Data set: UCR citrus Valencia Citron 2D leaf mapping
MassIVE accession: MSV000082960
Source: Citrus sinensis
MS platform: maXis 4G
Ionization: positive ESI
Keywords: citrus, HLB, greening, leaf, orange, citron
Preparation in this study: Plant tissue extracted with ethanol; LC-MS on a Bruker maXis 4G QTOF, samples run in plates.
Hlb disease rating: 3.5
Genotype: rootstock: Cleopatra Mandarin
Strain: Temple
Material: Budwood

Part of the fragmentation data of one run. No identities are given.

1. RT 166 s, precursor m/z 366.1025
strong (>30%): 343.085 334.081 325.074 303.086 207.065 153.017
medium (5-30%): 344.090 304.087 291.043 237.031 219.016 203.022 179.032 177.056 175.035 143.000 85.027
weak (<5%): 351.111 344.020 341.033 325.287 261.044 259.037 251.020 201.009 177.007 147.043 137.053

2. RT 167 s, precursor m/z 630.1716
strong (>30%): 630.172 303.085
medium (5-30%): 611.198 476.113 465.137 449.145 395.062 377.056 359.043 304.091 177.055 153.018 147.064 129.054 85.027
weak (<5%): 612.205 521.104 503.082 483.115 477.122 450.151 431.134 419.062 341.028 331.064 325.074 305.093 207.068

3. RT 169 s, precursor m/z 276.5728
strong (>30%): 256.058 222.050 207.065 175.037
medium (5-30%): 265.068 263.042 256.028 247.053 242.063 234.955 221.029 208.068 203.021 195.016 179.072 179.022 177.007 165.054 161.010 158.994 157.039 147.047 143.000 124.990 119.048 98.975 91.054 81.029

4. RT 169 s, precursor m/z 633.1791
strong (>30%): 633.181
medium (5-30%): 631.165 630.680 630.172 476.115 355.119 331.100 325.103 303.085 207.065 201.052 177.055
weak (<5%): 631.283 630.625 589.228 547.196 451.108 395.061 369.116 304.088 302.072 301.071 293.084 231.060 219.017 175.039 167.071 119.052

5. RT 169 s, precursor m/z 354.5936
strong (>30%): 303.085 301.067 263.003 249.109 201.053 167.069
medium (5-30%): 341.027 337.113 334.073 325.068 293.080 290.053 286.048 276.123 253.004 237.094 221.021 219.004 199.186 188.063 179.025 177.058 177.003 168.072 153.016 138.063 137.063 98.970

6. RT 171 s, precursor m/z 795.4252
strong (>30%): 795.425
medium (5-30%): 398.185 177.053
weak (<5%): 793.246 792.294 600.216 524.151 484.289 399.175 385.129 355.117 351.208 335.090 301.131 286.132 284.134 284.103 256.146 247.087 237.133 234.112 232.110 231.056 228.138 212.137 205.043 201.053 161.061

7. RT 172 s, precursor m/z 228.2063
strong (>30%): 228.204 211.080 183.149 175.037
medium (5-30%): 224.038 222.029 213.054 211.061 209.117 204.019 201.147 199.003 198.040 193.126 181.087 172.055 168.081 168.005 164.941 159.040 156.139 156.123 145.065 140.067 136.052 132.055 129.068 110.957

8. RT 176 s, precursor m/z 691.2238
strong (>30%): 493.134 389.160 331.080 207.064 205.048 175.038
medium (5-30%): 475.128 385.126 375.142 367.102 357.129 355.116 339.106 329.136 303.084 247.061 223.060 219.100 208.067 206.053 191.071 189.090 179.070 177.054 167.069 153.053 147.043 137.059

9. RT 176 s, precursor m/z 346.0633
strong (>30%): 346.063
medium (5-30%): 344.242 333.078 332.053 332.008 331.042 330.095 324.069 320.096 304.811 303.038 301.062 301.035 296.074 261.031 259.054 245.116 243.011 219.021 207.067 205.056 189.005 181.052 179.071 175.026 172.064 161.013 105.031

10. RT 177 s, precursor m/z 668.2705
strong (>30%): 668.271 337.104
medium (5-30%): 638.260 440.064 439.057 421.042 361.094 356.118 355.117 347.076 338.111 325.104 317.064 305.079 291.056 290.051 289.048 277.084 207.058 201.053 177.058 152.105 147.046 145.031 137.059 121.063
weak (<5%): 249.087 85.028

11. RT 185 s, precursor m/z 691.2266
strong (>30%): 605.187 493.134 207.063 205.047 177.052 175.038
medium (5-30%): 689.206 606.189 494.135 385.126 369.116 367.102 355.122 331.080 313.116 303.080 299.048 223.069 208.064 206.054 191.067 169.131 167.071 161.057 151.074 147.041 137.062 127.039

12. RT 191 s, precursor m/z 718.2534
strong (>30%): 387.141 209.080 191.070
medium (5-30%): 718.256 716.334 418.155 417.155 388.142 385.127 359.149 355.117 337.100 263.090 233.081 223.040 210.085 207.064 203.071 192.071 181.084 181.049 177.054 167.065 163.075 151.039 149.059 137.059 131.048
